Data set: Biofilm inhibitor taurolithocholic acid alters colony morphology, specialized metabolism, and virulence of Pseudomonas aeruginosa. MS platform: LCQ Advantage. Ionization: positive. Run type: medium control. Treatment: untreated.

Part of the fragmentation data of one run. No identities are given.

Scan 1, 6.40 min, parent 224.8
{"peaks": [[148.8,7],[160.8,6],[165.0,27],[165.9,11],[176.9,27],[177.6,7],[178.5,14],[180.9,100],[188.8,3],[195.9,8],[196.7,3],[198.2,3],[206.9,36],[210.2,18],[224.8,9]]}

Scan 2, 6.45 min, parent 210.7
{"peaks": [[85.8,9],[134.9,4],[138.6,12],[146.4,4],[147.6,3],[148.8,100],[156.7,6],[161.5,4],[163.9,5],[164.6,2],[166.8,29],[177.8,3],[181.7,5],[182.7,15],[192.3,41],[192.9,7],[193.9,4],[195.8,6],[211.0,17]]}

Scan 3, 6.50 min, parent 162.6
{"peaks": [[89.0,44],[100.6,34],[104.8,100],[106.8,78],[116.7,66],[118.7,35],[129.9,49],[130.5,9],[131.4,32],[133.8,36],[134.8,59],[136.3,8],[143.9,11],[144.8,14],[147.0,23],[147.9,13],[148.7,33]]}

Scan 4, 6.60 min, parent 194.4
{"peaks": [[117.0,2],[132.4,2],[135.7,2],[148.7,2],[150.7,7],[156.5,3],[161.6,42],[166.9,4],[176.7,13],[179.5,100],[180.3,6]]}

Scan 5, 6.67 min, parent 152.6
{"peaks": [[82.9,19],[109.7,23],[110.7,28],[120.8,51],[124.5,100],[133.8,17],[134.7,99],[137.5,20],[139.4,10],[152.9,77]]}

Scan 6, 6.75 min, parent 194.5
{"peaks": [[80.8,3],[99.7,2],[117.1,3],[120.8,3],[148.0,10],[158.8,10],[161.5,43],[162.5,10],[164.5,6],[166.9,11],[176.8,14],[177.7,5],[179.5,100],[180.6,6],[192.0,8]]}

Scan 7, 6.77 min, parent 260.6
{"peaks": [[148.6,36],[150.6,8],[197.6,27],[214.0,10],[221.3,11],[222.8,16],[224.8,7],[232.9,8],[241.6,43],[242.5,100],[250.2,19]]}

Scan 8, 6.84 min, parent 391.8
{"peaks": [[112.5,6],[148.9,100],[166.6,55],[259.0,2],[260.3,33],[278.6,99]]}

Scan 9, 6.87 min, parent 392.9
{"peaks": [[112.7,4],[113.5,3],[148.9,100],[149.9,40],[150.7,8],[166.7,34],[167.7,21],[185.5,2],[252.2,3],[259.6,7],[260.4,24],[261.5,28],[277.6,4],[278.7,46],[279.6,73],[280.7,3],[392.8,3]]}

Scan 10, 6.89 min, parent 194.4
{"peaks": [[150.8,5],[153.1,3],[161.5,46],[163.7,3],[166.7,11],[171.4,3],[179.5,100],[180.5,5]]}

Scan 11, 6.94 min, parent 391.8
{"peaks": [[112.6,3],[148.9,100],[166.6,48],[260.4,20],[278.6,90]]}

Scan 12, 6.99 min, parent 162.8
{"peaks": [[88.9,29],[100.9,4],[104.7,46],[105.4,15],[106.6,41],[116.7,15],[129.4,7],[130.9,22],[131.9,17],[133.8,13],[134.5,27],[135.1,8],[144.8,55],[148.3,32],[149.7,31],[162.8,100]]}

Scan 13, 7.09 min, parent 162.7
{"peaks": [[88.8,12],[90.8,11],[100.6,7],[106.6,79],[116.5,11],[130.6,30],[134.4,26],[144.5,100],[147.9,41],[148.6,80],[149.6,9],[162.8,69]]}

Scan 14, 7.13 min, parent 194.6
{"peaks": [[88.9,3],[150.8,3],[161.0,7],[161.7,50],[162.8,7],[166.9,6],[170.5,4],[176.5,11],[178.4,9],[179.4,100],[180.4,9],[194.9,11]]}

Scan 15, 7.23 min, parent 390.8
{"peaks": [[112.4,5],[148.9,100],[166.7,54],[260.3,19],[278.7,62]]}

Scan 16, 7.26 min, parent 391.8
{"peaks": [[112.6,5],[148.9,100],[166.6,35],[259.3,2],[260.3,27],[278.6,91]]}

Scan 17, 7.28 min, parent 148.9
{"peaks": [[102.8,7],[115.9,22],[116.6,100],[120.7,50],[130.7,21],[131.9,12],[134.4,60],[138.3,19],[148.9,51]]}

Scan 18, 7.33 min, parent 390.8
{"peaks": [[112.6,2],[148.9,100],[166.6,45],[259.1,2],[260.4,16],[277.8,3],[278.6,70]]}

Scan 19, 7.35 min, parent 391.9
{"peaks": [[112.4,5],[148.9,100],[149.8,4],[166.6,40],[257.1,2],[259.5,7],[260.4,26],[278.0,7],[278.7,76],[279.7,7]]}

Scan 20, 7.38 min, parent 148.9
{"peaks": [[72.6,9],[114.4,8],[115.7,5],[116.5,100],[126.6,3],[130.4,3],[131.5,5],[133.7,5],[134.5,30],[138.5,8],[146.9,12],[148.7,67]]}

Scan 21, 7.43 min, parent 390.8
{"peaks": [[112.5,2],[148.9,100],[165.9,3],[166.7,51],[259.7,4],[260.4,18],[278.6,60]]}

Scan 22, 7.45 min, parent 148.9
{"peaks": [[72.9,17],[93.1,11],[102.6,13],[116.6,95],[119.4,7],[120.8,46],[129.7,29],[130.8,5],[131.7,5],[133.7,16],[134.6,89],[149.0,100]]}

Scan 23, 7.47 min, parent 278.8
{"peaks": [[148.8,86],[166.6,42],[202.7,14],[204.6,100],[215.8,17],[222.7,9],[225.8,7],[232.3,31],[249.7,52],[259.9,5]]}

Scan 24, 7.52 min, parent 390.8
{"peaks": [[112.4,4],[148.9,100],[166.6,47],[259.8,4],[260.4,19],[278.6,88]]}

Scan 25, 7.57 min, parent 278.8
{"peaks": [[148.8,38],[166.4,38],[196.8,22],[203.2,12],[204.6,100],[232.5,4],[250.2,31],[251.1,8],[260.3,13],[261.5,14],[264.6,9]]}

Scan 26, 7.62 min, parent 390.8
{"peaks": [[112.6,2],[148.9,100],[166.7,50],[260.4,18],[278.7,73]]}

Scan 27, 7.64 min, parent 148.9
{"peaks": [[42.6,5],[106.8,16],[116.4,58],[120.6,34],[129.0,2],[130.4,27],[132.1,2],[133.5,8],[134.4,31],[138.3,9],[148.8,100]]}

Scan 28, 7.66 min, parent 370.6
{"peaks": [[110.8,4],[146.4,8],[228.5,5],[293.3,15],[324.0,8],[324.7,3],[341.9,10],[352.5,13],[354.7,100]]}

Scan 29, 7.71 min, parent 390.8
{"peaks": [[148.9,100],[166.0,5],[166.7,57],[260.4,18],[278.6,77]]}

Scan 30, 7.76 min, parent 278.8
{"peaks": [[115.3,23],[148.9,100],[166.6,98],[199.7,15],[203.9,69],[204.7,47],[217.8,6],[222.5,6],[240.1,9],[260.7,3],[263.7,10],[264.4,24]]}
